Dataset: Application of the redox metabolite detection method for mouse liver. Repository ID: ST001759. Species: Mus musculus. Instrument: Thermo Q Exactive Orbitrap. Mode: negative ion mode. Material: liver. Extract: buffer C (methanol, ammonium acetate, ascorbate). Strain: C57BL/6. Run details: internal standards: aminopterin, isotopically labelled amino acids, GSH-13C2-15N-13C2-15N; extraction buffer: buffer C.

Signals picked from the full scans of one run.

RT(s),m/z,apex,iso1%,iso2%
511,96.977,9.3e4,-,-
511,293.051,3.9e4,-,-
511,187.061,3.8e4,-,-
511,133.066,2.8e4,-,-
511,88.988,2.7e4,-,-
513,152.981,4.3e4,-,-
513,170.028,3.8e4,-,-
513,218.950,3.3e4,-,-
513,257.026,3.0e4,-,-
513,123.009,2.9e4,-,-
513,153.092,2.1e4,-,-
513,280.207,2.1e4,-,-
514,463.093,5.9e4,-,-
514,75.009,1.6e5,-,-
514,102.056,6.9e4,-,-
514,112.040,3.6e4,-,-
514,417.188,3.2e4,-,-
514,292.068,3.2e4,-,-
514,105.936,2.7e4,-,-
514,347.060,2.4e4,-,-
514,221.182,2.4e4,-,-
514,233.007,2.1e4,-,-
516,217.034,1.5e5,-,-
516,115.040,1.5e5,-,-
516,90.028,1.2e5,-,-
516,307.084,8.4e4,-,-
516,358.025,4.4e4,-,-
516,123.056,4.3e4,-,-
516,146.961,3.2e4,-,-
516,175.072,3.0e4,-,-
516,462.097,2.8e4,-,-
516,369.068,2.7e4,-,-
516,169.123,2.7e4,-,-
516,401.076,2.5e4,-,-
516,289.054,2.4e4,-,-
516,253.144,2.3e4,-,-
516,427.127,2.3e4,-,-
516,112.012,2.2e4,-,-
516,379.087,2.1e4,-,-
517,277.033,2.5e4,-,-
517,194.977,8.2e4,-,-
517,205.052,5.9e4,-,-
517,298.029,4.5e4,-,-
517,182.010,3.6e4,-,-
517,152.035,3.5e4,-,-
517,200.054,3.4e4,-,-
517,223.134,3.3e4,-,-
517,389.085,2.8e4,-,-
517,409.061,2.6e4,-,-
517,251.009,2.3e4,-,-
517,570.155,2.3e4,-,-
519,83.014,1.5e5,-,-
519,384.079,6.4e4,-,-
519,310.078,5.0e4,-,-
519,280.029,4.7e4,-,-
519,133.014,4.3e4,-,-
519,381.102,3.7e4,-,-
519,305.212,3.5e4,-,-
519,119.054,3.4e4,-,-
519,298.047,3.3e4,-,-
519,505.248,2.6e4,-,-
519,269.212,2.5e4,-,-
519,233.006,2.5e4,-,-
519,267.144,2.2e4,-,-
519,249.171,2.2e4,-,-
519,225.186,2.1e4,-,-
519,401.112,2.1e4,-,-
520,372.103,4.7e4,-,-
520,395.064,1.8e5,-,-
520,394.965,1.7e5,-,-
520,219.071,1.7e5,-,-
520,299.025,1.6e5,3,-
520,369.085,1.5e5,-,-
520,394.081,8.4e4,-,-
520,391.110,7.8e4,-,-
520,405.089,7.7e4,-,-
520,159.030,6.1e4,-,-
520,388.082,5.9e4,-,-
520,401.100,5.4e4,-,-
520,309.102,4.6e4,-,-
520,417.071,4.5e4,-,-
520,309.174,4.3e4,-,-
520,185.082,4.2e4,-,-
520,114.020,4.1e4,-,-
520,261.059,3.4e4,-,-
520,368.089,3.4e4,-,-
520,221.047,3.2e4,-,-
520,335.129,3.2e4,-,-
520,321.045,3.1e4,-,-
520,393.084,3.1e4,-,-
520,245.114,2.6e4,-,-
520,370.113,2.3e4,-,-
520,331.000,2.3e4,-,-
520,244.031,2.3e4,-,-
520,465.306,2.3e4,-,-
520,293.019,2.2e4,-,-
520,377.002,2.2e4,-,-
520,327.181,2.2e4,-,-
520,283.256,2.1e4,-,-
522,101.061,1.8e5,-,-
522,153.017,1.5e5,-,-
522,141.017,1.5e5,-,-
522,310.102,1.3e5,-,-
522,223.028,1.0e5,-,-
522,184.961,9.3e4,-,-
522,563.165,8.4e4,9,-
522,191.067,8.2e4,-,-
522,354.094,8.2e4,37,-
522,103.999,7.7e4,-,-
522,141.019,5.3e4,-,-
522,258.047,4.7e4,-,-
522,185.118,4.4e4,-,-
522,154.087,4.2e4,-,-
522,453.092,4.0e4,-,-
522,292.067,3.5e4,-,-
522,385.117,3.4e4,-,-
522,361.007,3.2e4,-,-
522,297.244,2.9e4,-,-
522,397.068,2.9e4,-,-
522,370.100,2.8e4,-,-
522,464.096,2.7e4,-,-
522,309.280,2.4e4,-,-
522,462.097,2.3e4,-,-
523,375.114,5.4e4,-,-
523,269.088,3.7e4,-,-
523,400.099,1.8e5,-,-
523,421.587,1.2e5,32,-
523,195.034,1.1e5,-,-
523,546.172,1.1e5,-,-
523,195.123,9.4e4,-,-
523,178.044,7.3e4,-,-
523,248.065,7.2e4,-,-
523,282.033,7.0e4,-,-
523,479.088,5.0e4,-,-
523,136.040,4.4e4,-,-
523,332.084,4.3e4,-,-
523,412.091,3.8e4,-,-
523,73.793,3.5e4,-,-
523,220.147,3.3e4,-,-
523,386.109,3.0e4,-,-
523,395.013,2.6e4,-,-
523,337.206,2.6e4,-,-
523,247.063,2.6e4,-,-
523,529.063,2.4e4,-,-
523,461.078,2.2e4,-,-
524,686.103,1.6e5,32,13
525,352.094,1.4e5,-,-
525,163.073,1.1e5,-,-
525,181.029,7.4e4,-,-
525,331.114,7.1e4,-,-
525,340.204,6.0e4,-,-
525,155.059,5.8e4,-,-
525,196.011,5.2e4,-,-
525,393.542,5.1e4,-,-
525,328.079,4.6e4,-,-
525,381.102,3.7e4,-,-
525,225.186,3.6e4,-,-
525,346.090,3.4e4,-,-
525,280.236,3.1e4,-,-
525,397.227,2.5e4,-,-
525,370.088,2.5e4,-,-
525,321.211,2.4e4,-,-
525,461.131,2.3e4,-,-
525,257.240,2.2e4,-,-
525,252.030,2.2e4,-,-
526,378.085,4.3e4,-,-
526,394.068,3.8e4,-,-
526,357.068,3.4e4,-,-
526,413.076,3.0e4,-,-
526,130.087,1.5e5,-,-
526,365.052,1.4e5,-,-
526,245.043,1.0e5,-,-
526,397.080,9.9e4,30,-
526,383.047,9.6e4,-,-
526,143.556,8.6e4,-,-
526,84.009,7.7e4,-,-
526,350.078,7.6e4,-,-
526,127.999,6.6e4,-,-
526,137.036,6.5e4,-,-
526,137.967,6.4e4,-,-
526,364.991,6.2e4,-,-
526,125.001,6.2e4,-,-
526,162.049,6.2e4,-,-
526,393.066,5.9e4,-,-
526,339.074,5.3e4,-,-
526,396.096,5.1e4,-,-
526,228.000,5.1e4,-,-
526,322.083,4.5e4,-,-
526,270.003,4.4e4,-,-
526,269.028,4.0e4,-,-
526,375.078,3.6e4,-,-
526,396.068,3.5e4,-,-
526,73.792,3.5e4,-,-
526,266.151,3.4e4,-,-
526,571.151,3.4e4,-,-
526,559.133,3.0e4,-,-
526,445.083,3.0e4,-,-
526,241.144,3.0e4,-,-
526,355.052,2.6e4,-,-
526,347.103,2.5e4,-,-
